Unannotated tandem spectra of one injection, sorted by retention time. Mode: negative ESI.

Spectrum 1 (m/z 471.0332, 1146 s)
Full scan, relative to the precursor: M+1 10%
59.0133:571 60.0166:50 61.0175:95 141.0170:999 142.0203:190 143.0211:395

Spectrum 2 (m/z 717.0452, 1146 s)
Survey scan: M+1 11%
59.0132:160 141.0170:999 142.0203:183 143.0211:196 223.0199:48

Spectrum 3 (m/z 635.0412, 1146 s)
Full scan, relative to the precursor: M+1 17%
59.0132:235 141.0170:999 142.0203:183 143.0211:243

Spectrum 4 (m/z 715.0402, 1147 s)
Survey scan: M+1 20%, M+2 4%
59.0132:142 141.0170:999 223.0200:60

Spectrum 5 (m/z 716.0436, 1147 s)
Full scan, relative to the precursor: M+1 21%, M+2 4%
59.0132:172 141.0170:999 142.0202:273 223.0200:46

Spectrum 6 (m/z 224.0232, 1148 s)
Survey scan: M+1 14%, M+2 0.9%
59.0133:999 60.0166:518 141.0170:129 142.0203:232

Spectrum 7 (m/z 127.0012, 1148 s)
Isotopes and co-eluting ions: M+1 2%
59.0133:999

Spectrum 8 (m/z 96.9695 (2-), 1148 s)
78.9587:999 96.9696:219

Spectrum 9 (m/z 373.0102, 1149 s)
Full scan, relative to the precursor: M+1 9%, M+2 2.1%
59.0133:586 127.0013:999 141.0170:786

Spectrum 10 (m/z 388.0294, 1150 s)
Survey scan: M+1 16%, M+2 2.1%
59.0133:818 60.0166:197 141.0170:999 142.0203:655

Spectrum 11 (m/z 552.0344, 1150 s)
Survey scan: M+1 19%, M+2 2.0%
59.0133:276 60.0166:45 141.0170:999 142.0203:384

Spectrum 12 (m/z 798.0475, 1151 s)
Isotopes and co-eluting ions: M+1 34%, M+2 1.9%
59.0132:145 141.0170:999 142.0203:236 223.0200:76

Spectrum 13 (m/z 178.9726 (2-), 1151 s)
78.9587:215 96.9696:999

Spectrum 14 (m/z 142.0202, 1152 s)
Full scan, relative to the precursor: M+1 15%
59.0133:999 60.0166:998

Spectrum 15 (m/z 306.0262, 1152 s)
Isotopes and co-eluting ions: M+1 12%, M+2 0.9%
59.0133:999 60.0166:332 141.0170:427 142.0203:397

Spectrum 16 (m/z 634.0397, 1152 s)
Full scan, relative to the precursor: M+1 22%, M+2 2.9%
59.0133:233 141.0170:999 142.0203:324

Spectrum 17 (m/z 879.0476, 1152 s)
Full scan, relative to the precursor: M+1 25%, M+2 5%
141.0170:999 223.0200:116

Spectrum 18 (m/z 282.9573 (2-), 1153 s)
59.0133:422 78.9587:999 118.9695:42 200.9546:711

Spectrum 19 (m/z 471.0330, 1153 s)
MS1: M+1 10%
59.0133:581 60.0166:49 61.0175:90 141.0170:999 142.0203:195 143.0211:387 329.0966:69

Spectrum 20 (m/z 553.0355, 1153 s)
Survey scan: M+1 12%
59.0132:314 61.0175:40 141.0170:999 142.0203:205 143.0211:309 329.0966:62

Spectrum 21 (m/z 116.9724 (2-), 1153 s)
59.0133:999 73.0290:139 116.9724:117

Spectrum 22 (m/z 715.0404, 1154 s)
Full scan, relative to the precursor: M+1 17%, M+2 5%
59.0132:141 141.0170:999 223.0200:60

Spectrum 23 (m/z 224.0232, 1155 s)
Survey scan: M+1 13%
59.0133:999 60.0166:480 141.0170:118 142.0203:238

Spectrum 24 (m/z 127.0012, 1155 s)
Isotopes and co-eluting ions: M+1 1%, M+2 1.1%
59.0133:999

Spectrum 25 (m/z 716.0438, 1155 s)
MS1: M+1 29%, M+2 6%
59.0132:165 141.0170:999 142.0203:268 223.0200:51

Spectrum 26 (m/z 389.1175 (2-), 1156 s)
59.0133:999 61.0175:166 86.0245:131 100.0404:252 101.0244:190 119.0350:114 141.0170:885 142.0203:191 143.0211:500 329.0967:122

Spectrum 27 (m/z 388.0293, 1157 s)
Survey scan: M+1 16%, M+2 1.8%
59.0133:812 60.0166:200 141.0170:999 142.0203:643

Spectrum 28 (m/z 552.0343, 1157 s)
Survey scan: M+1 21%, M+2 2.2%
59.0132:283 141.0170:999 142.0203:394

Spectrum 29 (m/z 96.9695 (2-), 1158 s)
78.9587:999 96.9695:223

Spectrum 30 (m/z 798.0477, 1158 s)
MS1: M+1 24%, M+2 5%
59.0132:139 141.0170:999 142.0202:233 223.0200:77

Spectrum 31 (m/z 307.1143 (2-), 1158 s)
59.0133:999 60.0166:66 61.0175:196 86.0246:107 89.0242:93 100.0404:284 101.0244:164 119.0350:66 141.0170:238 143.0210:202

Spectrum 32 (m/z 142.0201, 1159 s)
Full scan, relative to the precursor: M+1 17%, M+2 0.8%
59.0133:954 60.0166:999

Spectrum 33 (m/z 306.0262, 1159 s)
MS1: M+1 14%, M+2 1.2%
59.0133:999 60.0166:333 141.0170:404 142.0203:394

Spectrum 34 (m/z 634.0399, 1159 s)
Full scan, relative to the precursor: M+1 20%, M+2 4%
59.0133:236 141.0170:999 142.0203:329

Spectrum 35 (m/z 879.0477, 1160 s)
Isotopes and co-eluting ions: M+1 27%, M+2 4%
141.0170:999 223.0200:111 386.9428:50

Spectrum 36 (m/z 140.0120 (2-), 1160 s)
59.0133:366 78.9587:999 140.0118:82

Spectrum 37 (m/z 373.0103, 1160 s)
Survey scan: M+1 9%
59.0133:563 127.0013:999 141.0170:716

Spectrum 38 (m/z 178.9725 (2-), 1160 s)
78.9587:223 96.9695:999

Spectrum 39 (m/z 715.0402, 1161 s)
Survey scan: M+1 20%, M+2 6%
59.0132:142 141.0170:999 223.0200:58

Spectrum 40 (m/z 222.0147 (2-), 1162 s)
78.9587:999 140.0119:759

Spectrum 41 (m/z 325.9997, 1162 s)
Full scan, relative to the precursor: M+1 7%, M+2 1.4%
59.0133:275 78.9587:999 160.9622:64 161.9938:81 184.9597:664 243.9967:336

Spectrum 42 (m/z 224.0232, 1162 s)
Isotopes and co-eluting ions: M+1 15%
59.0133:999 60.0166:471 141.0170:114 142.0203:229

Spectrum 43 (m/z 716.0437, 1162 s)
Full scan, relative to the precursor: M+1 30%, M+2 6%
59.0132:163 141.0170:999 142.0203:282 223.0200:47

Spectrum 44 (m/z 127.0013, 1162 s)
59.0133:999

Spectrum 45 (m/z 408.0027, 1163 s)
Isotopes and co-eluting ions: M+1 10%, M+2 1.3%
59.0132:142 78.9587:424 141.0170:48 184.9597:464 243.9967:999

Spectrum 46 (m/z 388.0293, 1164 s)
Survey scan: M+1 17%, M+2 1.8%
59.0133:835 60.0166:194 141.0170:999 142.0203:676

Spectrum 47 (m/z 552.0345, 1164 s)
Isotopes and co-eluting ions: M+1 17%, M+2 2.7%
59.0132:278 60.0166:43 141.0170:999 142.0202:387

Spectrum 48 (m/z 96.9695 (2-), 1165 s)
78.9587:999 96.9695:222

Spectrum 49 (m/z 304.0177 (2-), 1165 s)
59.0133:55 78.9587:378 140.0119:999

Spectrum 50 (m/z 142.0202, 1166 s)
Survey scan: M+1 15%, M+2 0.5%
59.0133:999 60.0166:968

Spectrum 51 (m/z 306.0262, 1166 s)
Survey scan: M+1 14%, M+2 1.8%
59.0133:999 60.0166:338 141.0170:420 142.0203:378

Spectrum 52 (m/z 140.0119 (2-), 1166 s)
59.0133:155 78.9587:999 140.0119:81

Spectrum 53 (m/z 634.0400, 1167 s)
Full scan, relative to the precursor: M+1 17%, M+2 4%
59.0132:221 141.0170:999 142.0203:318

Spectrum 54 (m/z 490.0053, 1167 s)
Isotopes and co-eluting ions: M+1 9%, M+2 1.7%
59.0132:60 78.9587:139 184.9598:193 243.9967:999 326.0001:113

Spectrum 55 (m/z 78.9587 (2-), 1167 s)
78.9587:999

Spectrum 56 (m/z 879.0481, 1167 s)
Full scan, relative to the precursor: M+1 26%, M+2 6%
141.0170:999 223.0200:113 386.9427:51

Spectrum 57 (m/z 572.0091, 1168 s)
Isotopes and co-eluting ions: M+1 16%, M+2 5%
59.0132:43 78.9587:78 141.0170:43 184.9597:95 243.9967:999 325.9999:352

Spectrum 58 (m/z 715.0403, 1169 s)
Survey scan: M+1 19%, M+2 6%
59.0132:145 141.0170:999 223.0200:58

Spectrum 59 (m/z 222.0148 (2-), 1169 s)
78.9587:999 140.0118:777

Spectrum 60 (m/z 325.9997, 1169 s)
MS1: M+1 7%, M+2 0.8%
59.0133:272 78.9587:999 160.9622:70 161.9938:82 184.9597:648 243.9967:326

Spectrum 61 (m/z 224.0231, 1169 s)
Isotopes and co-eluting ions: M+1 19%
59.0133:999 60.0166:503 141.0170:124 142.0204:219

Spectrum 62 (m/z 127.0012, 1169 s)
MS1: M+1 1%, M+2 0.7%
59.0133:999

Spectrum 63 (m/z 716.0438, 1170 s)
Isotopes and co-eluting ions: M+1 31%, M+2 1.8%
59.0132:154 141.0170:999 142.0202:267 223.0200:51

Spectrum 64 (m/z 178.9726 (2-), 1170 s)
78.9587:214 96.9695:999

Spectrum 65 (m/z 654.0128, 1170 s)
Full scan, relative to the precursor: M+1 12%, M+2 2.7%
141.0170:47 184.9596:56 243.9967:999 325.9999:818

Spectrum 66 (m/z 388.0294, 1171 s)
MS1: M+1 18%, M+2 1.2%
59.0133:811 60.0166:198 141.0170:999 142.0203:635

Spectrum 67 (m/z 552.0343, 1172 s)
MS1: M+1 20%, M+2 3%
59.0132:302 60.0166:45 141.0170:999 142.0203:388

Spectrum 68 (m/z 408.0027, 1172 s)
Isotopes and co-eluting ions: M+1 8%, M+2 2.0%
59.0132:133 78.9587:438 141.0169:44 184.9597:496 243.9967:999

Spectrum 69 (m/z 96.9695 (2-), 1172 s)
78.9587:999 96.9696:219

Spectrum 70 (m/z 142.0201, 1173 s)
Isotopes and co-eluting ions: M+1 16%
59.0133:999 60.0166:999

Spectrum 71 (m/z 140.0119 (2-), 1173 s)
59.0133:121 78.9587:999 140.0118:83

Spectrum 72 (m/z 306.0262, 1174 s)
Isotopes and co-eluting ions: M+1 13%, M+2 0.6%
59.0132:999 60.0166:337 141.0170:385 142.0202:383

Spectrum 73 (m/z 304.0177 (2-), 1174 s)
59.0133:48 78.9587:401 140.0119:999

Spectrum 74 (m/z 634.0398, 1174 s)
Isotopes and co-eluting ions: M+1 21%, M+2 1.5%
59.0132:240 141.0170:999 142.0202:340

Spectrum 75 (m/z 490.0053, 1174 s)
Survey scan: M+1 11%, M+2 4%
59.0132:61 78.9587:139 141.0170:40 184.9597:186 243.9967:999 325.9998:106

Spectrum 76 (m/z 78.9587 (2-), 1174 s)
78.9587:999

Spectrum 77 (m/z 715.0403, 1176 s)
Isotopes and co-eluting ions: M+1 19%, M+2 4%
59.0132:146 141.0169:999 223.0199:60

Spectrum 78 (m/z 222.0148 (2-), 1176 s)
78.9587:999 140.0119:780

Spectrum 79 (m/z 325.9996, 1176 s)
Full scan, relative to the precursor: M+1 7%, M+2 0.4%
59.0133:272 78.9587:999 160.9622:60 161.9938:83 184.9597:660 243.9967:333

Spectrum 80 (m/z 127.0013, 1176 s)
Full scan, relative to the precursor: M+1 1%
59.0133:999

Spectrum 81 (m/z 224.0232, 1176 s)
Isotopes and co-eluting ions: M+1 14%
59.0133:999 60.0166:503 141.0170:121 142.0204:228

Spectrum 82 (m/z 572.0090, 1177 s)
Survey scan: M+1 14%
78.9586:66 184.9597:105 243.9967:999 325.9999:358

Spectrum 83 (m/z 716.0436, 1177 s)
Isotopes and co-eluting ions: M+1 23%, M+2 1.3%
59.0132:178 141.0170:999 142.0203:283 223.0200:52

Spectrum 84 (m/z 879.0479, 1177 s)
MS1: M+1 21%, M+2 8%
141.0170:999 223.0200:117 386.9428:51

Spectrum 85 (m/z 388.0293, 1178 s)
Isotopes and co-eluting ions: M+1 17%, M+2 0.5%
59.0133:805 60.0166:214 141.0170:999 142.0203:650

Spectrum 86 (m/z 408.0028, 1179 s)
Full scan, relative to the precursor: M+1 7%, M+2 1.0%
59.0132:144 78.9587:454 141.0170:45 161.9938:40 184.9597:481 243.9967:999

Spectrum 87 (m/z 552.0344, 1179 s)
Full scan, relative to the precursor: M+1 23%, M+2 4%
59.0133:282 60.0166:47 141.0170:999 142.0203:389

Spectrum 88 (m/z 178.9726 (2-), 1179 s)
78.9587:204 96.9695:999

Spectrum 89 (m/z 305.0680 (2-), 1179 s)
59.0133:999 141.0170:589

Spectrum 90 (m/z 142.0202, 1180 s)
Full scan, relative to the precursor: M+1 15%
59.0133:999 60.0166:967

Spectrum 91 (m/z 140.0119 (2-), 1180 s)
59.0133:132 78.9587:999 140.0119:77

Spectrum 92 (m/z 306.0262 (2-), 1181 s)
59.0133:999 60.0166:315 74.0244:91 99.0563:74 128.0353:223 141.0170:395 142.0203:366 143.0462:304 179.0463:47

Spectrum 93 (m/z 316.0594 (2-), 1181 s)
74.0244:241 99.0563:214 128.0353:803 143.0462:841 167.0438:451 193.0594:341 236.0652:999 294.0706:391 326.0428:589 328.0585:234

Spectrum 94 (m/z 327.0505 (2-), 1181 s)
78.9587:356 128.0353:417 167.0438:936 181.0596:415 193.0594:635 207.0387:341 221.0543:331 236.0652:999 238.0809:326 294.0706:312

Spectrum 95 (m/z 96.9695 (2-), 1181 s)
78.9587:999 96.9696:216

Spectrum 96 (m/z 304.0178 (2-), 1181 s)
59.0133:45 78.9587:446 128.0354:79 140.0119:999 260.8922:42

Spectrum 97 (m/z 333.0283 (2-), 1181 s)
100.0040:113 128.0354:999 143.0462:263 175.0183:190 179.0463:100 184.9325:294 198.9660:102 216.9696:613 232.9536:884 264.9255:230

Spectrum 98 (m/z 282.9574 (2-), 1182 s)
59.0133:420 78.9587:999 200.9547:729

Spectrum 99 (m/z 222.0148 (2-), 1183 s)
78.9587:999 140.0119:785

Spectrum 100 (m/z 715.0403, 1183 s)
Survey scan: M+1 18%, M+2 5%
59.0132:142 141.0170:999 223.0200:57

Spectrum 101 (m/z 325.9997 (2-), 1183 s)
59.0133:281 78.9587:999 160.9622:58 161.9938:80 167.0439:57 184.9597:657 193.0594:46 236.0652:60 243.9967:335

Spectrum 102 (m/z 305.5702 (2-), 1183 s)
59.0133:999 128.0353:69 141.0170:563 143.0462:91

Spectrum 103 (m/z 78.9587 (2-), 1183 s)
78.9587:999

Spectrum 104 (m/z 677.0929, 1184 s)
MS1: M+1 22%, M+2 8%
167.0439:197 193.0594:126 219.0388:103 236.0653:731 238.0809:116 248.0651:97 250.0808:138 294.0707:317 326.0430:534 328.0586:999

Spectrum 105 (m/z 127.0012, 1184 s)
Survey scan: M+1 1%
59.0133:999

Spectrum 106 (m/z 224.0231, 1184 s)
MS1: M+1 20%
59.0133:999 60.0166:493 141.0170:133 142.0205:216

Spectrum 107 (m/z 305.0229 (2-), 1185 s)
59.0133:999 141.0170:601

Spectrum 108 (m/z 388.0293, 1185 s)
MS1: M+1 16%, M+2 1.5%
59.0133:804 60.0166:190 141.0170:999 142.0203:672

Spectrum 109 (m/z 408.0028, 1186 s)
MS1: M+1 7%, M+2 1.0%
59.0132:128 78.9587:426 141.0170:42 184.9597:482 243.9967:999

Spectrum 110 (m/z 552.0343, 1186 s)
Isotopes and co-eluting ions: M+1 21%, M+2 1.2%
59.0132:268 60.0166:47 141.0170:999 142.0203:368

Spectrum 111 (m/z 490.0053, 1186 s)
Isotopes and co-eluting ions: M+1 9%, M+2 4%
59.0132:56 78.9587:128 141.0169:41 184.9597:180 243.9967:999 326.0000:112

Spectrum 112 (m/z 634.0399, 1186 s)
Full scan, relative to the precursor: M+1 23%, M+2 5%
59.0132:249 141.0170:999 142.0202:327

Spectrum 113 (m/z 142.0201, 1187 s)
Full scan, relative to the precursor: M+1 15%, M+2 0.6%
59.0133:999 60.0166:969

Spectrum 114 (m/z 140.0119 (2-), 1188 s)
59.0133:129 78.9587:999 140.0119:87

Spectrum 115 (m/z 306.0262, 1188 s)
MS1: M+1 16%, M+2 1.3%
59.0133:999 60.0166:328 141.0170:390 142.0203:381

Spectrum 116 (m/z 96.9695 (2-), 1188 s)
78.9587:999 96.9695:226

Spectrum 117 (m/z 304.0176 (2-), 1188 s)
59.0133:58 78.9587:410 140.0119:999

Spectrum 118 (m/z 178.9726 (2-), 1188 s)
78.9587:218 96.9696:999

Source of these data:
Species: Mus musculus
Acquired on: Thermo Exactive Plus Orbitrap
Genotype: wild type
Material: bone marrow-derived macrophages
Treatment: cystine starvation plus LPS
Time: 9 h
Method: HILIC, negative mode
This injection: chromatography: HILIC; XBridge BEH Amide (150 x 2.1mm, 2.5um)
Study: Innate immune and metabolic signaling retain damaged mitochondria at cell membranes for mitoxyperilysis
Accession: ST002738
